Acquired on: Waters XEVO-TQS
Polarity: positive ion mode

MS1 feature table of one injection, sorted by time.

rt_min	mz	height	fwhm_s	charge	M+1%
2.35	179.190	1.3e7	13	-	-
2.37	179.062	1.5e7	13	-	-
2.37	178.998	1.4e7	14	-	-
2.38	402.483	1.3e7	37	-	-
2.38	145.003	1.2e7	5	-	-
2.40	267.730	1.4e7	16	-	-
2.40	542.670	1.2e7	7	-	-
2.42	180.599	1.3e7	23	-	-
2.42	181.303	1.1e7	9	-	-
2.44	488.261	1.1e7	10	-	-
2.47	541.902	1.2e7	8	-	-
2.47	401.907	1.2e7	9	-	-
2.49	268.626	1.2e7	9	-	-
2.49	611.673	1.1e7	10	-	-
2.53	348.967	1.6e7	111	-	-
2.53	348.903	1.5e7	57	-	-
2.53	485.700	1.4e7	10	-	-
2.53	392.945	1.2e7	8	-	-
2.53	537.869	1.2e7	7	-	-
2.55	686.819	1.4e7	24	-	-
2.58	349.031	1.7e7	109	-	-
2.58	326.626	1.3e7	14	-	-
2.58	414.966	1.2e7	21	-	-
2.58	371.116	1.2e7	7	-	-
2.60	370.988	1.3e7	11	-	-
2.60	388.720	1.3e7	21	-	-
2.62	687.139	1.4e7	26	-	-
2.62	349.351	1.3e7	54	-	-
2.62	371.052	1.3e7	22	-	-
2.62	537.293	1.1e7	14	-	-
2.66	393.137	1.5e7	11	-	-
2.66	542.606	1.3e7	28	-	-
2.68	349.159	1.6e7	86	-	-
2.68	415.030	1.3e7	19	-	-
2.68	349.415	1.2e7	13	-	-
2.69	415.094	1.1e7	15	-	-
2.71	402.548	1.2e7	7	-	-
2.80	415.222	1.5e7	23	-	-
2.80	415.286	1.3e7	21	-	-
2.80	326.626	1.3e7	9	-	-
2.80	542.606	1.2e7	4	-	-
2.80	488.005	1.2e7	8	-	-
2.82	415.094	1.3e7	20	-	-
2.84	537.485	1.5e7	14	-	-
2.84	485.700	1.3e7	9	-	-
2.86	268.626	1.2e7	12	-	-
2.86	414.838	1.1e7	10	-	-
2.88	371.308	1.3e7	14	-	-
2.89	415.158	1.3e7	47	-	-
2.91	393.073	1.3e7	15	-	-
2.91	401.907	1.1e7	10	-	-
2.93	349.095	1.8e7	109	-	-
2.95	263.120	1.5e7	24	-	-
2.97	262.992	1.7e7	23	-	-
2.97	262.928	1.7e7	27	-	-
2.97	348.775	1.3e7	43	-	-
2.97	834.290	1.1e7	13	-	-
2.97	393.009	1.1e7	7	-	-
2.98	139.497	2.3e7	43	-	-
2.98	778.989	1.4e7	31	-	-
2.98	145.067	1.4e7	11	-	-
2.98	687.139	1.2e7	8	-	-
3.00	778.669	1.4e7	31	-	-
3.00	414.902	1.2e7	10	-	-
3.02	181.111	2.5e7	114	-	-
3.02	778.861	1.4e7	25	-	-
3.02	779.053	1.4e7	24	-	-
3.04	239.754	1.4e7	17	-	-
3.04	268.562	1.2e7	12	-	-
3.06	180.855	2.3e7	114	-	-
3.06	263.184	1.5e7	10	-	-
3.06	415.222	1.2e7	14	-	-
3.08	181.239	2.0e7	59	-	-
3.08	180.599	1.8e7	26	-	-
3.08	262.736	1.7e7	24	-	-
3.08	778.797	1.5e7	22	-	-
3.08	779.117	1.2e7	10	-	-
3.08	415.030	1.2e7	12	-	-
3.09	181.047	2.5e7	115	-	-
3.09	180.791	2.3e7	82	-	-
3.09	180.663	2.0e7	35	-	-
3.09	262.800	1.7e7	24	-	-
3.09	181.303	1.6e7	25	-	-
3.09	263.056	1.5e7	25	-	-
3.09	262.672	1.5e7	23	-	-
3.09	262.608	1.4e7	19	-	-
3.09	262.544	1.3e7	13	-	-
3.09	144.939	1.3e7	25	-	-
3.11	140.329	2.7e7	35	-	-
3.11	180.983	2.7e7	72	-	-
3.11	180.727	2.1e7	69	-	-
3.11	180.535	1.4e7	8	-	-
3.11	778.733	1.4e7	16	-	-
3.11	778.925	1.3e7	26	-	-
3.11	778.605	1.2e7	17	-	-
3.13	537.357	1.7e7	25	-	-
3.13	393.265	1.2e7	8	-	-
3.15	537.613	2.4e7	35	-	-
3.15	537.805	2.1e7	42	-	-
3.15	537.869	2.1e7	31	-	-
3.15	537.742	2.1e7	44	-	-
3.15	537.549	2.0e7	35	-	-
3.15	537.421	1.9e7	28	-	-
3.15	537.677	1.8e7	45	-	-
3.15	537.293	1.7e7	14	-	-
3.15	537.934	1.7e7	23	-	-
3.15	537.229	1.7e7	23	-	-
3.15	537.998	1.5e7	16	-	-
3.15	542.606	1.4e7	46	-	-
3.17	138.921	2.6e7	4	-	-
3.17	139.049	2.5e7	4	-	-
3.17	138.985	2.5e7	4	-	-
3.17	139.241	2.3e7	4	-	-
3.20	833.842	3.4e7	14	-	-
3.20	760.491	3.4e7	22	-	-
3.20	833.906	3.3e7	15	-	-
3.20	760.939	3.0e7	16	-	-
3.20	834.354	2.2e7	23	-	-
3.20	761.323	2.1e7	36	-	-
3.20	834.546	1.8e7	11	-	-
3.20	834.802	1.7e7	7	-	-
3.20	542.542	1.6e7	71	-	-
3.20	326.433	1.6e7	13	-	-
3.20	402.035	1.5e7	58	-	-
3.20	326.626	1.5e7	7	-	-
3.22	833.714	3.4e7	15	-	-
3.22	833.394	3.4e7	16	-	-
3.22	833.458	3.3e7	15	-	-
3.22	833.330	3.3e7	15	-	-
3.22	833.266	3.3e7	15	-	-
3.22	833.650	3.3e7	15	-	-
3.22	833.522	3.2e7	15	-	-
3.22	833.778	3.2e7	15	-	-
3.22	833.970	3.1e7	15	-	-
3.22	757.355	3.1e7	19	-	-
3.22	831.410	3.0e7	17	-	-
3.22	760.555	3.0e7	23	-	-
3.22	760.811	3.0e7	22	-	-
3.22	834.162	3.0e7	11	-	-
3.22	834.098	2.9e7	12	-	-
3.22	686.435	2.9e7	15	-	-
3.22	834.034	2.8e7	17	-	-
3.22	761.003	2.8e7	17	-	-
3.22	686.947	2.7e7	21	-	-
3.22	760.619	2.6e7	24	-	-
3.22	761.067	2.6e7	21	-	-
3.22	760.747	2.6e7	36	-	-
3.22	760.875	2.6e7	21	-	-
3.22	834.226	2.5e7	17	-	-
3.22	834.290	2.5e7	14	-	-
3.22	761.131	2.4e7	54	-	-
3.22	834.418	2.3e7	10	-	-
3.22	686.819	2.3e7	19	-	-
3.22	687.011	2.3e7	59	-	-
3.22	834.482	2.2e7	8	-	-
3.22	831.346	2.2e7	12	-	-
3.22	761.259	2.2e7	20	-	-
3.22	757.291	2.2e7	12	-	-
3.22	834.610	2.0e7	7	-	-
3.22	687.139	1.9e7	14	-	-
3.22	687.267	1.8e7	13	-	-
3.22	239.754	1.7e7	66	-	-
3.22	834.674	1.7e7	8	-	-
3.22	834.930	1.7e7	5	-	-
3.22	834.994	1.7e7	5	-	-
3.22	326.561	1.6e7	54	-	-
3.22	541.966	1.6e7	31	-	-
3.22	761.899	1.6e7	12	-	-
3.22	761.643	1.6e7	12	-	-
3.22	541.902	1.5e7	25	-	-
3.22	761.771	1.5e7	10	-	-
3.22	762.091	1.5e7	11	-	-
3.22	761.835	1.5e7	13	-	-
3.22	761.707	1.4e7	10	-	-
3.22	762.027	1.4e7	12	-	-
3.22	835.058	1.4e7	7	-	-
3.22	326.113	1.3e7	20	-	-
3.24	686.307	3.6e7	16	-	-
3.24	760.363	3.5e7	25	-	-
3.24	686.371	3.4e7	15	-	-
3.24	760.427	3.4e7	26	-	-
3.24	683.362	2.9e7	16	-	-
3.24	610.905	2.9e7	15	-	-
3.24	610.777	2.9e7	16	-	-
3.24	686.691	2.7e7	16	-	-
3.24	611.993	2.5e7	13	-	-
3.24	761.195	2.3e7	23	-	-
3.24	686.627	2.3e7	35	-	-
3.24	611.865	2.3e7	19	-	-
3.24	535.885	2.2e7	27	-	-
3.24	612.057	2.2e7	17	-	-
3.24	686.883	2.2e7	59	-	-
3.24	686.755	2.1e7	58	-	-
3.24	536.013	2.1e7	20	-	-
3.24	687.075	2.0e7	54	-	-
3.24	761.451	1.7e7	17	-	-
3.24	683.298	1.7e7	10	-	-
3.24	834.866	1.7e7	8	-	-
3.24	761.963	1.6e7	12	-	-
3.24	687.395	1.5e7	7	-	-
